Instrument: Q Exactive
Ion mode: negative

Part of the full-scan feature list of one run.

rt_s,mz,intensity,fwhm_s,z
486,276.041,1.0e5,7,-
486,397.009,9.9e4,7,-
487,83.014,5.0e5,19,-
487,75.009,4.6e5,9,-
487,343.053,4.0e5,10,-
487,127.999,3.8e5,48,-
487,373.063,3.6e5,12,1
487,170.053,3.2e5,12,-
487,403.557,3.1e5,13,1
487,310.050,2.8e5,6,1
487,378.999,2.5e5,9,-
487,204.016,2.3e5,18,-
487,160.026,2.1e5,27,-
487,110.025,2.0e5,106,-
487,88.988,2.0e5,54,-
487,338.045,2.0e5,20,1
487,350.073,1.7e5,13,-
487,170.994,1.4e5,15,-
487,244.058,1.2e5,10,-
487,325.019,1.0e5,16,1
487,118.999,1.0e5,15,-
487,189.022,9.3e4,6,-
487,323.027,7.0e4,9,-
487,384.098,6.9e4,13,-
487,432.084,5.7e4,7,-
487,384.982,5.6e4,12,-
487,301.038,5.6e4,7,-
487,555.024,4.8e4,4,-
488,399.938,3.7e5,15,1
488,394.068,1.6e5,15,-
488,291.053,1.1e5,9,-
488,378.037,9.6e4,15,-
488,321.028,8.1e4,10,-
488,325.042,7.8e4,15,-
488,349.023,7.3e4,10,-
488,350.054,4.8e5,31,-
488,808.124,3.3e5,13,-
488,162.041,3.3e5,49,-
488,289.038,2.4e5,12,-
488,405.030,1.8e5,20,1
488,359.024,1.6e5,7,-
488,158.010,1.5e5,15,-
488,95.980,1.4e5,36,-
488,343.031,1.1e5,24,-
488,199.171,9.7e4,127,-
488,81.046,9.6e4,9,-
488,233.042,8.0e4,10,-
488,347.043,7.9e4,7,-
488,155.002,7.2e4,6,-
488,336.063,6.8e4,9,-
488,404.089,6.5e4,10,-
488,381.069,6.3e4,10,-
488,102.028,6.1e4,16,-
488,340.079,6.1e4,9,-
488,233.048,6.0e4,7,-
488,370.064,5.1e4,9,-
488,420.119,5.1e4,13,-
488,361.070,5.1e4,7,-
488,388.022,5.1e4,6,-
488,247.027,4.9e4,6,-
488,339.058,4.9e4,9,-
488,288.042,4.7e4,10,-
488,331.068,4.5e4,3,-
490,173.069,5.7e5,10,-
490,351.004,3.0e5,10,-
490,349.059,2.5e5,46,-
490,405.085,2.4e5,21,1
490,248.046,2.1e5,12,-
490,239.004,1.7e5,6,-
490,270.946,1.4e5,9,-
490,111.020,1.4e5,25,-
490,315.034,9.3e4,9,-
490,333.063,8.3e4,12,-
490,72.017,6.5e4,7,-
490,318.064,5.5e4,7,-
490,335.061,5.1e4,6,-
490,383.065,5.0e4,4,-
490,421.025,4.5e4,3,-
491,352.058,4.7e5,15,-
491,337.059,2.1e5,9,1
491,331.029,1.5e5,9,1
491,307.067,1.1e5,9,-
491,201.052,6.4e5,16,-
491,202.036,1.6e5,18,-
491,428.981,1.1e5,7,-
491,123.902,1.1e5,7,-
491,266.999,8.8e4,6,-
491,245.115,7.5e4,6,-
491,387.025,5.2e4,9,-
492,339.075,3.8e5,7,-
492,344.056,7.6e4,4,-
494,263.058,3.0e5,13,-
494,272.944,1.2e5,12,-
494,279.083,1.2e5,4,-
494,374.114,5.0e4,12,-
494,338.078,1.7e5,6,-
494,279.078,1.7e5,10,-
494,361.959,1.4e5,10,-
494,318.084,1.4e5,36,-
494,351.057,1.2e5,9,-
494,256.236,1.0e5,4,-
494,329.062,9.5e4,4,-
494,357.031,8.8e4,7,-
494,396.068,7.5e4,7,-
495,72.993,4.9e5,7,-
495,323.009,4.4e5,12,-
495,469.030,4.3e5,12,-
495,349.040,4.2e5,9,-
495,367.070,3.7e5,12,-
495,278.072,3.3e5,9,-
495,162.970,2.7e5,9,-
495,497.024,1.8e5,6,-
495,277.935,1.6e5,7,-
495,344.085,1.4e5,4,-
495,402.109,1.4e5,4,-
495,364.052,1.3e5,4,-
495,329.073,1.1e5,4,-
497,308.067,3.4e5,10,1
497,211.002,5.4e5,10,-
497,279.074,5.1e5,13,-
497,315.020,4.9e5,10,-
497,296.017,3.5e5,10,-
497,157.012,3.3e5,9,-
497,259.057,2.4e5,10,-
497,332.993,1.6e5,9,-
497,278.183,1.6e5,4,-
497,418.997,1.6e5,9,-
497,366.074,1.5e5,4,-
498,432.053,5.1e5,10,1
498,321.045,4.7e5,15,-
498,369.014,2.8e5,11,-
498,278.924,2.7e5,4,-
498,321.064,2.0e5,11,-
498,395.045,1.8e5,13,-
498,455.082,1.8e5,4,-
500,505.051,6.1e4,13,-
500,138.038,5.0e5,13,-
500,345.068,1.7e5,4,-
500,390.037,1.6e5,4,-
501,392.065,7.4e4,13,-
501,392.003,6.0e4,15,-
501,363.075,5.0e4,9,-
501,541.064,4.7e4,9,-
501,377.035,2.2e5,4,-
501,441.091,1.6e5,4,-
502,280.049,1.6e5,10,-
502,280.040,7.1e4,12,-
503,328.061,4.5e5,15,-
503,273.072,3.6e5,3,-
503,346.118,3.6e5,10,-
503,487.040,3.0e5,13,-
503,429.075,2.3e5,10,-
503,297.010,2.1e5,7,-
503,297.018,1.4e5,4,-
504,367.051,8.6e4,7,-
504,326.074,7.9e4,18,-
504,278.074,3.4e5,12,1
504,279.173,3.2e5,3,-
504,277.936,2.0e5,6,-
504,309.024,1.9e5,13,-
504,287.039,1.8e5,9,-
504,437.074,1.7e5,9,-
504,423.076,1.5e5,9,-
505,664.121,4.6e4,10,-
506,315.058,6.5e5,9,1
506,347.063,1.6e5,12,-
506,336.059,1.1e5,7,-
507,297.047,1.7e5,12,-
507,158.994,6.0e5,19,-
507,275.041,4.6e5,37,-
507,303.034,2.9e5,8,-
507,224.941,2.7e5,7,-
507,226.939,2.4e5,6,-
507,227.202,1.6e5,4,-
507,357.031,1.1e5,4,-
508,441.035,4.4e5,7,1
509,218.031,6.1e5,10,-
509,249.026,3.9e5,9,1
509,112.988,3.8e5,10,-
509,192.989,2.7e5,12,-
509,177.041,2.1e5,7,-
509,389.058,2.0e5,6,-
509,358.016,1.8e5,4,-
509,305.033,1.7e5,30,-
509,283.264,1.5e5,9,-
509,297.024,1.4e5,9,-
509,331.029,1.3e5,4,-
509,248.055,1.1e5,4,-
509,446.050,9.2e4,4,-
510,305.016,5.3e5,8,1
510,244.023,4.8e5,16,-
510,83.014,4.6e5,41,-
510,362.054,2.5e5,15,-
510,271.877,2.1e5,4,-
510,319.049,1.2e5,4,-
510,344.032,1.2e5,9,-
510,277.038,1.2e5,4,-
510,361.071,1.1e5,4,-
510,351.021,1.1e5,6,-
510,333.028,9.8e4,3,-
